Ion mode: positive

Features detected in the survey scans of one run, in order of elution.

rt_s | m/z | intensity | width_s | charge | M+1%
1034 | 497.474 | 2.7e1 | 3 | - | -
1034 | 495.471 | 2.7e1 | 10 | - | -
1034 | 411.339 | 1.7e1 | 4 | - | -
1035 | 539.529 | 6.6e1 | 17 | - | -
1035 | 512.510 | 6.5e1 | 9 | - | -
1035 | 601.533 | 6.4e1 | 9 | - | -
1035 | 702.857 | 6.1e1 | 11 | - | -
1035 | 532.478 | 5.8e1 | 17 | - | -
1035 | 718.701 | 5.4e1 | 6 | - | -
1035 | 625.648 | 4.2e1 | 4 | - | -
1035 | 809.848 | 2.9e1 | 4 | - | -
1035 | 721.742 | 2.7e1 | 4 | - | -
1035 | 768.737 | 2.2e1 | 4 | - | -
1035 | 551.533 | 6.8e1 | 7 | - | -
1035 | 716.694 | 5.6e1 | 12 | - | -
1035 | 537.916 | 3.3e1 | 7 | - | -
1035 | 527.426 | 2.4e1 | 5 | - | -
1036 | 586.527 | 6.6e1 | 8 | - | -
1036 | 700.658 | 6.5e1 | 8 | - | -
1036 | 643.584 | 6.2e1 | 8 | - | -
1036 | 523.495 | 5.4e1 | 6 | - | -
1036 | 570.474 | 4.1e1 | 5 | - | -
1036 | 684.206 | 3.5e1 | 4 | - | -
1036 | 673.891 | 2.4e1 | 4 | - | -
1036 | 686.652 | 7.1e1 | 4 | - | -
1036 | 661.620 | 7.0e1 | 3 | - | -
1036 | 520.486 | 6.3e1 | 5 | - | -
1036 | 689.650 | 6.2e1 | 3 | - | -
1036 | 575.523 | 6.0e1 | 4 | - | -
1036 | 469.915 | 5.7e1 | 4 | - | -
1036 | 545.472 | 3.9e1 | 5 | - | -
1036 | 541.558 | 3.7e1 | 3 | - | -
1037 | 704.707 | 6.2e1 | 8 | 1 | 65
1037 | 730.714 | 4.8e1 | 7 | - | -
1037 | 470.469 | 2.8e1 | 5 | - | -
1037 | 102.127 | 2.0e1 | 25 | - | -
1037 | 456.455 | 1.9e1 | 7 | - | -
1037 | 512.518 | 6.8e1 | 11 | - | -
1037 | 558.507 | 5.9e1 | 7 | - | -
1037 | 599.513 | 4.6e1 | 7 | - | -
1037 | 555.568 | 4.4e1 | 6 | - | -
1037 | 507.472 | 3.0e1 | 6 | - | -
1037 | 444.345 | 3.0e1 | 10 | - | -
1037 | 490.433 | 2.8e1 | 9 | - | -
1037 | 974.797 | 2.7e1 | 13 | - | -
1037 | 452.421 | 2.7e1 | 6 | - | -
1037 | 502.426 | 2.5e1 | 6 | - | -
1038 | 338.341 | 6.7e1 | 20 | - | -
1038 | 720.712 | 6.0e1 | 15 | - | -
1038 | 561.511 | 5.7e1 | 17 | - | -
1038 | 641.577 | 5.6e1 | 7 | - | -
1038 | 521.478 | 4.4e1 | 3 | - | -
1038 | 401.933 | 4.3e1 | 4 | - | -
1038 | 413.278 | 6.1e1 | 9 | - | -
1038 | 496.485 | 5.8e1 | 15 | - | -
1038 | 547.499 | 4.8e1 | 6 | - | -
1038 | 482.454 | 4.4e1 | 4 | - | -
1038 | 681.591 | 3.1e1 | 4 | - | -
1038 | 385.288 | 2.6e1 | 8 | - | -
1039 | 629.574 | 6.1e1 | 8 | - | -
1039 | 654.602 | 6.0e1 | 6 | - | -
1039 | 714.677 | 5.3e1 | 12 | - | -
1039 | 570.488 | 4.4e1 | 5 | - | -
1039 | 441.304 | 3.7e1 | 4 | - | -
1039 | 514.531 | 3.5e1 | 3 | - | -
1039 | 102.089 | 3.3e1 | 9 | - | -
1039 | 938.772 | 2.6e1 | 7 | - | -
1039 | 523.490 | 5.0e1 | 5 | - | -
1039 | 571.494 | 4.3e1 | 5 | - | -
1039 | 741.865 | 3.3e1 | 4 | - | -
1039 | 400.321 | 2.9e1 | 4 | - | -
1039 | 557.572 | 2.7e1 | 4 | - | -
1039 | 475.389 | 1.8e1 | 4 | - | -
1040 | 572.516 | 6.5e1 | 14 | - | -
1040 | 697.648 | 3.7e1 | 5 | - | -
1040 | 746.741 | 3.5e1 | 4 | - | -
1040 | 766.722 | 2.7e1 | 4 | - | -
1040 | 877.843 | 2.7e1 | 5 | - | -
1040 | 743.697 | 2.7e1 | 2 | - | -
1040 | 611.621 | 6.8e1 | 3 | - | -
1040 | 680.703 | 5.6e1 | 8 | - | -
1040 | 513.526 | 2.9e1 | 8 | - | -
1040 | 393.307 | 2.4e1 | 7 | - | -
1040 | 243.940 | 1.4e1 | 3 | - | -
1040 | 736.573 | 1.3e1 | 3 | - | -
1041 | 561.503 | 6.1e1 | 5 | - | -
1041 | 732.713 | 5.3e1 | 4 | - | -
1041 | 669.606 | 4.6e1 | 6 | - | -
1041 | 555.557 | 4.4e1 | 4 | - | -
1041 | 527.535 | 3.4e1 | 2 | - | -
1041 | 686.186 | 1.6e1 | 3 | - | -
1041 | 643.586 | 6.3e1 | 5 | - | -
1041 | 802.780 | 3.4e1 | 4 | - | -
1041 | 870.772 | 3.2e1 | 12 | - | -
1041 | 537.914 | 2.6e1 | 5 | - | -
1041 | 733.735 | 2.4e1 | 6 | - | -
1041 | 1074.730 | 2.1e1 | 7 | - | -
1041 | 808.805 | 1.9e1 | 4 | - | -
1042 | 569.577 | 5.5e1 | 10 | - | -
1042 | 504.453 | 4.5e1 | 15 | - | -
